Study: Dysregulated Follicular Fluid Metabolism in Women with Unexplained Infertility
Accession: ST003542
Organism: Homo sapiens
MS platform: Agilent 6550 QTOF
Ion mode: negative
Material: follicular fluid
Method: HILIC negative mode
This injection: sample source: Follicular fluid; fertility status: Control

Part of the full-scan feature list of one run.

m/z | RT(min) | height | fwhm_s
273.037 | 12.67 | 4.4e2 | 15
278.997 | 12.68 | 8.3e2 | 17
165.018 | 12.68 | 8.2e2 | 14
366.997 | 12.68 | 8.1e2 | 14
371.003 | 12.68 | 7.9e2 | 13
148.986 | 12.68 | 4.3e2 | 15
100.010 | 12.68 | 3.9e2 | 12
141.018 | 12.68 | 3.8e2 | 10
445.020 | 12.68 | 3.7e2 | 11
231.930 | 12.68 | 3.6e2 | 18
350.082 | 12.68 | 3.0e2 | 12
270.980 | 12.72 | 9.3e2 | 18
157.862 | 12.72 | 8.6e2 | 69
401.006 | 12.72 | 7.5e2 | 18
256.821 | 12.72 | 7.2e2 | 55
241.008 | 12.72 | 6.4e2 | 9
258.818 | 12.72 | 6.3e2 | 50
121.029 | 12.72 | 6.1e2 | 85
447.093 | 12.74 | 6.4e2 | 34
183.025 | 12.74 | 4.4e2 | 14
610.059 | 12.74 | 3.9e2 | 51
174.955 | 12.74 | 3.8e2 | 16
344.993 | 12.78 | 7.8e2 | 18
397.013 | 12.78 | 5.7e2 | 12
283.263 | 12.79 | 9.1e2 | 104
218.995 | 12.79 | 8.8e2 | 14
220.845 | 12.79 | 7.9e2 | 36
123.008 | 12.79 | 7.0e2 | 163
355.002 | 12.79 | 6.3e2 | 20
190.015 | 12.79 | 6.0e2 | 22
215.783 | 12.79 | 5.2e2 | 10
435.075 | 12.79 | 4.7e2 | 13
459.017 | 12.79 | 4.0e2 | 11
404.994 | 12.79 | 3.8e2 | 6
448.059 | 12.79 | 3.4e2 | 8
220.774 | 12.81 | 9.9e2 | 19
195.102 | 12.81 | 7.4e2 | 35
377.001 | 12.81 | 6.5e2 | 10
157.011 | 12.81 | 3.8e2 | 5
423.006 | 12.81 | 3.6e2 | 16
